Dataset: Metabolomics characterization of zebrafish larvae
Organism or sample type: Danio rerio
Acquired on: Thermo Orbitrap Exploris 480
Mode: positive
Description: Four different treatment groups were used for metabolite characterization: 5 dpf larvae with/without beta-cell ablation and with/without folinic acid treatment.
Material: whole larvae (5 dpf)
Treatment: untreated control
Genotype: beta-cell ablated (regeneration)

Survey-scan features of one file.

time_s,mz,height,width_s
130,606.413,1.3e5,5
130,346.132,8.9e4,10
131,306.173,6.3e5,6
131,624.447,4.4e5,8
131,426.195,2.9e5,6
131,610.432,1.2e5,6
131,360.275,1.2e5,6
131,340.194,1.1e5,8
131,440.210,1.0e5,9
131,327.253,9.9e4,8
131,381.146,8.1e4,5
132,499.353,3.1e5,5
132,338.200,2.8e5,9
132,271.227,1.4e5,8
132,335.221,1.4e5,13
132,786.528,1.4e5,8
132,303.136,9.3e4,6
132,236.165,8.9e4,5
133,336.184,6.4e5,5
133,299.162,1.3e5,6
133,358.295,1.1e5,7
133,372.275,1.1e5,10
133,349.199,7.8e4,5
133,318.173,4.0e5,5
133,385.274,3.7e5,8
133,349.274,2.3e5,5
133,372.148,1.2e5,4
133,456.262,7.9e4,6
134,309.206,7.5e5,9
134,326.195,6.6e5,5
134,398.241,2.1e5,5
134,296.153,1.8e5,3
134,538.244,1.4e5,5
134,314.132,1.3e5,10
134,596.416,9.1e4,5
134,344.280,8.3e4,8
134,74.060,8.0e4,3
135,330.264,7.1e5,7
135,407.302,4.5e5,5
135,313.237,4.3e5,10
135,328.212,4.0e5,10
135,564.320,4.0e5,5
135,406.205,3.6e5,7
135,574.314,2.4e5,7
135,622.406,2.3e5,7
135,621.400,2.2e5,8
135,473.338,1.9e5,5
135,272.222,1.9e5,11
135,327.217,1.6e5,16
135,299.222,1.4e5,14
135,452.322,1.4e5,9
135,327.008,1.3e5,3
135,458.312,1.1e5,5
135,329.005,1.1e5,4
135,250.119,1.0e5,5
135,623.504,9.9e4,7
135,149.060,8.5e4,5
135,249.221,8.4e4,9
135,555.297,6.6e5,7
135,475.339,5.5e5,7
135,506.192,5.4e5,7
135,387.139,5.0e5,6
135,342.227,4.3e5,8
135,539.277,3.9e5,5
135,281.211,3.8e5,9
135,344.243,3.5e5,11
135,329.153,3.1e5,7
135,317.211,2.9e5,7
135,221.117,2.8e5,11
135,564.356,2.5e5,7
135,751.510,2.5e5,5
135,381.315,2.3e5,6
135,300.217,2.1e5,9
135,812.544,2.0e5,10
135,640.443,1.9e5,6
135,328.248,1.8e5,9
135,323.185,1.6e5,13
135,532.331,1.6e5,5
135,452.374,1.4e5,6
135,193.101,1.3e5,6
135,291.232,1.2e5,6
135,310.200,1.2e5,7
135,342.153,1.1e5,6
135,434.312,1.1e5,5
135,253.195,1.0e5,4
135,394.226,1.0e5,12
135,444.296,9.1e4,3
135,313.159,9.1e4,6
135,809.545,8.6e4,6
135,416.301,7.9e4,5
136,453.357,3.3e5,5
136,311.222,2.7e5,17
136,237.112,2.0e5,11
136,324.184,1.6e5,14
136,137.587,1.2e5,6
136,578.372,1.1e5,5
136,403.134,9.7e4,5
136,431.068,8.6e4,5
136,479.282,8.3e4,3
137,497.294,7.6e5,7
137,390.195,3.9e5,6
137,427.353,2.5e5,5
137,337.198,2.4e5,7
137,265.180,2.4e5,14
137,237.185,2.2e5,14
137,302.160,2.1e5,7
137,178.086,1.6e5,5
137,286.238,1.5e5,17
137,301.217,1.3e5,9
137,473.266,1.2e5,5
137,227.164,9.3e4,7
137,397.310,8.5e4,4
137,389.112,5.5e5,7
137,294.206,4.7e5,7
137,372.128,4.1e5,7
137,269.211,3.6e5,16
137,279.196,3.0e5,11
137,222.103,2.9e5,4
137,236.128,2.5e5,5
137,255.196,2.3e5,12
137,293.211,2.2e5,14
137,297.206,2.0e5,12
137,277.216,2.0e5,14
137,294.137,1.9e5,7
137,232.170,1.4e5,6
137,406.138,1.1e5,4
137,319.227,1.1e5,7
137,305.248,1.0e5,6
137,292.192,9.9e4,5
137,332.243,9.7e4,5
137,223.112,9.7e4,9
137,449.349,9.1e4,5
137,149.023,8.8e4,5
137,340.212,8.3e4,8
138,295.190,7.4e5,14
138,297.243,4.9e5,8
138,241.180,4.7e5,7
138,250.180,4.6e5,7
138,288.217,4.2e5,6
138,313.201,4.0e5,9
138,283.190,3.8e5,11
138,415.212,3.7e5,7
138,432.237,3.2e5,5
138,293.175,3.1e5,10
138,251.164,2.9e5,15
138,299.185,2.9e5,9
138,269.086,2.7e5,6
138,286.201,2.6e5,9
138,274.084,2.4e5,5
138,358.222,2.4e5,11
138,249.185,2.4e5,11
138,307.190,2.0e5,13
138,297.170,2.0e5,15
138,201.033,1.9e5,5
138,239.201,1.8e5,11
138,159.117,1.8e5,10
138,291.195,1.8e5,8
138,257.057,1.8e5,5
138,308.207,1.7e5,8
138,232.137,1.5e5,7
138,314.269,1.5e5,13
138,251.128,1.5e5,13
138,344.207,1.4e5,14
138,283.227,1.4e5,11
138,263.201,1.4e5,7
138,259.190,1.4e5,5
138,265.216,1.3e5,11
138,484.399,1.3e5,5
138,415.321,1.3e5,7
138,323.222,1.2e5,12
138,284.186,1.1e5,16
138,817.652,9.9e4,52
138,436.146,9.5e4,7
138,254.183,9.0e4,4
138,247.169,8.7e4,7
138,275.164,8.0e4,7
139,584.605,7.2e5,10
139,277.180,6.9e5,6
139,775.652,5.6e5,11
139,339.253,4.7e5,9
139,583.602,4.3e5,11
139,258.170,3.4e5,11
139,269.175,3.3e5,16
139,774.649,3.1e5,14
139,302.150,2.9e5,5
139,237.149,2.6e5,12
139,239.082,2.6e5,5
139,209.117,2.2e5,15
139,251.201,2.2e5,18
139,317.026,2.1e5,4
139,235.169,2.1e5,13
139,330.181,2.0e5,5
139,256.154,1.9e5,9
139,366.249,1.8e5,7
139,330.228,1.8e5,12
139,345.185,1.6e5,10
139,309.170,1.4e5,16
139,316.248,1.4e5,9
139,221.190,1.2e5,11
139,357.049,1.2e5,7
139,298.201,1.1e5,7
139,323.258,1.0e5,7
139,355.248,1.0e5,7
139,502.338,8.8e4,3
139,291.159,8.8e4,5
139,253.216,8.8e4,14
139,203.107,8.2e4,5
139,302.233,6.4e5,9
139,256.227,5.1e5,7
139,271.190,4.3e5,9
139,165.078,2.6e5,7
139,510.249,2.5e5,7
139,158.154,2.4e5,7
139,187.126,2.4e5,8
139,334.053,2.2e5,7
139,332.280,2.1e5,9
139,174.128,2.0e5,99
139,331.130,1.7e5,6
139,321.243,1.6e5,10
139,181.073,1.4e5,3
139,332.170,1.4e5,6
139,346.259,1.3e5,16
139,358.259,1.3e5,8
139,326.232,1.1e5,8
139,207.174,1.1e5,12
139,337.237,1.0e5,5
139,233.154,1.0e5,16
139,305.211,9.1e4,7
140,404.220,7.9e5,6
140,279.232,5.0e5,8
140,277.201,4.5e5,6
140,432.253,4.3e5,6
140,281.175,3.6e5,14
140,426.306,3.3e5,7
140,303.217,2.4e5,6
140,300.180,2.4e5,10
140,327.134,1.9e5,5
140,270.170,1.7e5,7
140,310.238,1.5e5,9
140,315.253,1.4e5,7
140,418.235,1.4e5,4
140,177.127,1.3e5,20
140,307.248,1.2e5,3
140,318.228,1.2e5,14
140,165.164,1.2e5,7
140,181.086,9.8e4,8
140,364.269,9.6e4,4
140,300.253,8.6e4,7
140,343.211,8.2e4,5
141,271.101,5.7e5,5
141,253.180,4.5e5,10
141,173.154,4.1e5,6
141,270.243,3.5e5,7
141,97.836,3.4e5,7
141,320.243,2.8e5,6
141,244.154,2.2e5,10
141,258.206,2.1e5,7
141,181.122,2.1e5,13
141,759.629,2.0e5,11
141,97.947,1.8e5,5
141,229.180,1.7e5,5
141,223.169,1.7e5,13
141,244.191,1.4e5,10
141,191.179,1.4e5,9
141,338.163,1.3e5,5
141,338.254,1.3e5,6
141,280.248,1.2e5,6
141,341.196,1.2e5,16
141,339.217,1.1e5,12
141,324.201,1.1e5,3
141,360.202,1.1e5,5
141,370.295,1.1e5,16
141,341.316,1.1e5,7
141,256.064,1.0e5,3
141,376.234,1.0e5,10
141,219.174,9.9e4,13
141,167.143,8.7e4,7
141,161.096,8.5e4,12
141,318.137,8.5e4,8
141,581.595,8.5e4,6
141,366.300,8.1e4,4
141,368.264,7.9e5,6
141,356.280,7.4e5,7
141,854.496,7.2e5,6
141,211.169,6.7e5,7
141,242.212,4.8e5,7
141,294.243,4.0e5,9
141,292.121,3.7e5,5
141,175.148,3.6e5,7
141,370.122,2.3e5,5
141,582.599,2.3e5,10
141,312.253,2.1e5,9
141,304.175,1.8e5,16
141,351.238,1.8e5,5
141,240.196,1.7e5,7
141,212.118,1.6e5,7
141,316.175,1.6e5,13
141,368.316,1.4e5,11
141,314.196,1.4e5,17
141,852.518,1.4e5,6
141,235.133,1.3e5,18
141,546.364,1.3e5,3
141,224.063,1.2e5,12
141,764.551,1.2e5,16
141,273.254,1.2e5,6
141,184.060,1.2e5,7
141,803.677,1.2e5,17
141,281.247,1.1e5,11
141,183.174,1.0e5,5
141,332.234,1.0e5,3
141,299.258,7.9e4,6
142,183.078,7.4e5,5
142,400.306,6.7e5,7
142,193.159,6.2e5,7
142,267.159,4.9e5,11
142,253.155,4.6e5,7
142,294.264,4.2e5,7
142,302.196,4.1e5,11
142,226.180,3.3e5,7
142,255.123,3.1e5,9
142,195.138,3.1e5,18
142,179.143,2.9e5,7
142,279.093,2.8e5,10
142,193.122,2.7e5,10
142,241.143,2.4e5,22
142,318.191,2.4e5,13
142,290.196,2.3e5,10
142,221.154,2.2e5,13
142,239.139,1.7e5,5
142,281.138,1.7e5,11
142,230.175,1.7e5,9
142,278.248,1.7e5,7
142,215.164,1.6e5,6
142,265.143,1.5e5,15
142,230.139,1.5e5,7
142,383.279,1.5e5,9
142,195.102,1.5e5,11
142,386.254,1.4e5,11
142,151.112,1.4e5,18
142,427.308,1.3e5,7
142,354.285,1.3e5,13
142,374.217,1.3e5,11
142,350.305,1.2e5,9
142,219.138,1.2e5,15
142,163.112,1.2e5,18
142,199.169,1.2e5,7
142,284.222,1.2e5,9
142,151.148,1.1e5,8
142,295.154,1.1e5,12
142,261.221,1.1e5,5
142,320.170,1.0e5,7
142,149.132,1.0e5,9
142,338.290,1.0e5,5
142,182.081,9.9e4,6
142,147.117,8.3e4,7
142,163.148,7.8e4,5
142,327.180,7.8e4,7
143,272.149,5.8e5,9
143,308.280,3.7e5,7
143,254.175,3.6e5,7
143,246.170,3.3e5,9
143,299.062,2.9e5,11
143,239.128,2.8e5,9
143,253.144,2.8e5,13
143,322.078,2.7e5,9
143,329.196,2.6e5,9
143,285.170,2.6e5,9
143,293.196,2.4e5,5
143,277.237,2.4e5,6
143,310.222,2.4e5,6
143,227.201,2.3e5,7
143,161.132,2.2e5,9
143,738.507,2.1e5,12
143,350.290,2.0e5,7
143,123.080,1.8e5,10
143,346.223,1.7e5,12
143,257.139,1.6e5,9
143,400.233,1.6e5,7
143,271.202,1.5e5,5
143,167.055,1.5e5,12
143,324.290,1.2e5,8
143,351.217,1.1e5,12
143,190.071,1.1e5,12
143,263.237,1.1e5,9
143,194.081,1.1e5,6
143,758.626,1.0e5,11
143,370.332,9.7e4,6
143,175.112,9.1e4,5
143,114.091,7.7e4,6
143,239.164,7.1e5,9
143,280.264,6.5e5,11
143,445.120,4.3e5,7
143,227.128,4.3e5,11
143,197.154,3.4e5,8
143,320.207,3.0e5,6
143,262.165,2.6e5,6
143,301.119,2.4e5,7
143,167.107,2.3e5,11
143,856.508,2.3e5,7
143,291.253,2.3e5,7
